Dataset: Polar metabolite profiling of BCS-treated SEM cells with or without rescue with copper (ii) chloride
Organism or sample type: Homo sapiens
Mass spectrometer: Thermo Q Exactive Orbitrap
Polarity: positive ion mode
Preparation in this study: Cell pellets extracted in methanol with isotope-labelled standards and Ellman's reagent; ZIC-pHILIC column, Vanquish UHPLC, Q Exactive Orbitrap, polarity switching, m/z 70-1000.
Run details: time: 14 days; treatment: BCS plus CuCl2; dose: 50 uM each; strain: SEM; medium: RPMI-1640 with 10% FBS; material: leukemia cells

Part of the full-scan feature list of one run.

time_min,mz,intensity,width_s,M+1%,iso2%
1.99,211.133,2.5e5,22,-,-
2.02,193.159,6.5e5,10,-,-
2.02,287.200,4.9e5,13,-,-
2.02,219.174,4.3e5,12,-,-
2.02,249.185,4.3e5,13,-,-
2.02,277.179,4.0e5,26,-,-
2.02,302.211,3.9e5,7,-,-
2.02,278.094,3.9e5,9,-,-
2.02,175.148,3.8e5,13,-,-
2.02,256.154,3.7e5,9,-,-
2.02,570.230,3.6e5,7,-,-
2.02,323.221,3.5e5,9,-,-
2.02,269.138,3.2e5,6,-,-
2.02,181.122,3.1e5,19,-,-
2.02,235.154,3.0e5,6,-,-
2.02,301.179,2.6e5,19,-,-
2.02,261.185,2.4e5,9,-,-
2.02,267.159,2.2e5,15,-,-
2.04,482.323,5.6e5,10,-,-
2.04,211.169,5.4e5,16,-,-
2.04,113.060,4.3e5,6,-,-
2.04,487.098,3.9e5,6,-,-
2.04,972.727,3.3e5,15,-,-
2.04,351.215,3.3e5,21,-,-
2.04,195.138,3.2e5,21,-,-
2.04,286.248,3.2e5,10,-,-
2.04,139.112,3.1e5,18,-,-
2.04,466.327,3.0e5,7,-,-
2.04,137.096,2.8e5,22,-,-
2.04,171.101,2.8e5,9,-,-
2.04,297.134,2.7e5,132,-,-
2.04,121.101,2.2e5,18,-,-
2.07,114.037,6.1e5,6,-,-
2.07,219.101,4.5e5,18,-,-
2.07,207.159,3.9e5,6,-,-
2.07,588.242,3.9e5,9,-,-
2.07,91.054,3.0e5,7,-,-
2.07,508.375,2.9e5,10,-,-
2.07,373.060,2.8e5,6,-,-
2.07,144.138,2.8e5,130,-,-
2.07,397.163,2.4e5,7,-,-
2.07,179.107,2.3e5,22,-,-
2.07,844.670,2.1e5,15,-,-
2.09,123.080,6.6e5,16,-,-
2.09,228.123,5.6e5,7,-,-
2.09,241.170,3.9e5,9,-,-
2.09,295.210,3.5e5,10,-,-
2.09,316.189,3.4e5,6,-,-
2.09,312.114,3.4e5,125,-,-
2.09,537.212,3.3e5,12,-,-
2.09,259.169,3.0e5,13,-,-
2.09,283.164,2.9e5,7,-,-
2.09,318.205,2.9e5,7,-,-
2.09,191.143,2.7e5,13,-,-
2.09,234.133,2.6e5,6,-,-
2.09,433.195,2.5e5,9,-,-
2.09,480.344,2.5e5,6,-,-
2.09,115.075,2.3e5,22,-,-
2.09,572.247,2.1e5,7,-,-
2.09,119.085,2.0e5,21,-,-
2.12,510.391,6.0e5,10,35,-
2.12,220.133,5.6e5,7,-,-
2.12,169.086,5.2e5,13,-,-
2.12,473.082,4.8e5,12,-,-
2.12,331.153,4.5e5,13,-,-
2.12,313.179,3.9e5,18,-,-
2.12,252.060,3.4e5,6,-,-
2.12,564.356,3.4e5,9,-,-
2.12,207.138,2.5e5,7,-,-
2.14,520.332,5.6e5,7,-,-
2.14,309.126,5.2e5,9,-,-
2.14,275.164,4.6e5,15,-,-
2.14,175.075,2.5e5,12,-,-
2.14,230.117,2.2e5,6,-,-
2.14,189.091,2.1e5,13,-,-
2.14,494.324,2.1e5,6,-,-
2.14,186.149,1.5e5,9,-,-
2.17,482.359,4.0e5,12,-,-
2.17,155.107,4.0e5,25,-,-
2.17,208.169,2.6e5,19,-,-
2.17,266.173,2.1e5,6,-,-
2.17,491.039,1.8e5,6,-,-
2.17,290.268,1.6e5,18,-,-
2.17,207.101,1.6e5,13,-,-
2.17,234.149,1.5e5,101,-,-
2.19,302.243,6.5e5,7,-,-
2.19,359.148,5.6e5,15,-,-
2.19,183.102,5.5e5,13,-,-
2.19,395.993,5.3e5,9,-,-
2.19,341.137,4.7e5,24,-,-
2.19,149.117,4.7e5,7,-,-
2.19,180.175,4.6e5,6,-,-
2.19,413.020,4.4e5,10,-,-
2.19,184.052,3.8e5,7,-,-
2.19,297.184,3.5e5,19,-,-
2.19,391.137,3.5e5,10,-,-
2.19,163.148,3.0e5,10,-,-
2.19,816.697,2.4e5,21,-,-
2.19,181.159,2.2e5,7,-,-
2.19,147.080,2.0e5,18,-,-
